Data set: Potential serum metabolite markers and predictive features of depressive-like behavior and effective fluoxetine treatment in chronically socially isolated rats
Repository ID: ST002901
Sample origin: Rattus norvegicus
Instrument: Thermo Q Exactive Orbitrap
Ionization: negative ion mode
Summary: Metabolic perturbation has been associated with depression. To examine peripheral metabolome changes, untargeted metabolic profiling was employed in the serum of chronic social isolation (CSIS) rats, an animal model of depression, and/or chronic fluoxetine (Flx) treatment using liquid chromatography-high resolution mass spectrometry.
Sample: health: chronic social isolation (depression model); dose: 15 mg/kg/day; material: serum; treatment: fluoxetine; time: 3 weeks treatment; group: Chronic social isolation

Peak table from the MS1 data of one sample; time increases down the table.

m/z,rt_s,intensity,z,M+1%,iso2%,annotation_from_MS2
72.9897,681,8.6e5,-,-,-,
198.0503,684,9.4e6,-,-,-,
334.0244,684,3.8e6,-,-,-,
130.0634,684,3.8e6,-,-,-,
173.0939,684,2.1e6,-,-,-,C7H13N2O3-
673.9623,684,2.0e6,-,-,-,
767.4047,684,1.3e6,2,62,-,
733.4112,684,1.3e6,-,-,-,
699.4180,684,1.3e6,2,73,-,
809.9369,684,9.9e5,-,-,-,
241.0809,684,8.4e5,-,-,-,
801.3990,684,8.1e5,-,-,-,
112.9831,687,1.3e6,-,-,-,
724.8731,690,1.6e7,1,12,-,
860.8481,690,3.4e6,1,17,-,
826.8541,690,2.2e6,1,15,-,
691.3812,690,1.5e6,2,47,-,
759.3689,690,1.5e6,1,12,-,
793.3623,690,1.3e6,2,114,-,
534.9254,690,8.4e5,1,11,-,
827.3558,690,6.5e5,2,52,-,
792.8606,694,1.1e7,1,14,3,
690.8794,694,6.2e6,1,12,-,
758.8670,694,5.2e6,1,11,-,
725.3747,694,1.8e6,2,114,-,
657.3870,697,1.4e6,-,-,-,
146.0470,703,8.5e6,1,6,-,
236.0155,703,6.8e6,-,-,-,
304.0026,703,4.1e6,-,-,-,
168.0287,703,3.4e6,-,-,-,
371.9900,703,3.1e6,-,-,-,
214.0339,703,2.8e6,-,-,-,
439.9775,703,2.4e6,-,-,-,
507.9646,703,2.1e6,-,-,-,
575.9524,703,1.9e6,-,-,-,
643.9403,703,1.8e6,-,-,-,
87.0093,703,1.7e6,1,4,-,
711.9276,703,1.2e6,-,-,-,
779.9152,703,1.0e6,-,-,-,
752.3947,703,6.8e5,-,-,-,
90.0284,707,1.4e6,-,-,-,
534.9752,707,6.2e5,-,-,-,
91.0043,710,2.1e6,-,-,-,
417.0115,716,5.6e6,1,10,-,
225.0620,716,5.3e6,1,8,1,
484.9987,716,4.1e6,-,-,-,
620.9742,716,2.1e6,-,-,-,
189.0889,716,6.8e5,-,-,-,
145.0630,720,2.0e8,1,0,1,
213.0499,720,5.1e7,1,6,1,
313.1130,720,3.0e7,-,-,-,
127.0526,720,1.5e7,1,5,-,
146.0663,720,1.1e7,1,1,-,
281.0366,720,1.0e7,1,7,-,
381.1003,720,9.9e6,-,-,-,
128.0366,720,8.1e6,-,-,-,
349.0241,720,7.3e6,1,9,-,
146.0602,720,1.5e6,-,-,-,
257.0757,720,1.4e6,-,-,-,
203.0214,720,7.7e5,-,-,-,
325.1250,720,6.8e5,-,-,-,
145.0571,723,1.2e6,-,-,-,
89.0251,726,4.4e7,1,4,-,
164.0397,726,2.8e6,-,-,-,
232.0264,726,9.7e5,1,7,-,
199.0343,729,2.5e6,1,6,6,
193.0359,729,7.0e5,1,6,-,
216.0492,729,6.1e5,-,-,-,
89.0250,733,4.6e7,1,3,-,
131.0474,733,2.8e7,1,2,1,
172.0237,733,7.4e6,1,4,-,
231.0601,733,6.4e6,-,-,-,
258.0706,733,3.7e6,-,-,-,
74.0248,733,3.6e6,-,-,-,
195.0516,733,2.7e6,1,7,1,
113.0370,733,2.5e6,-,-,-,
188.1048,733,2.2e6,-,-,-,
108.0436,733,2.1e6,-,-,-,
135.0311,733,1.9e6,1,3,-,
114.0209,733,1.3e6,1,5,-,
145.0993,733,9.4e5,-,-,-,
240.0104,733,6.2e5,-,-,-,
104.0364,736,4.3e7,1,5,1,
148.0626,736,8.2e5,-,-,-,
132.0314,739,1.6e6,1,3,-,
101.0254,739,8.5e5,-,-,-,
137.0418,739,8.1e5,-,-,-,
87.0094,742,1.4e6,-,-,-,
203.0681,759,3.0e6,1,7,-,
185.0575,759,1.1e6,-,-,-,
128.0366,759,6.9e5,1,5,-,
89.0250,766,4.5e7,1,3,-,
131.0838,766,4.0e7,1,6,-,
174.0892,766,3.5e7,1,6,1,
349.1842,766,3.4e6,-,-,-,
195.0517,766,2.1e6,-,-,-,C6H11O7-
242.0762,766,2.1e6,1,8,-,
91.0043,766,2.1e6,-,-,-,
87.0094,766,1.5e6,-,-,-,
135.0312,766,1.4e6,-,-,-,
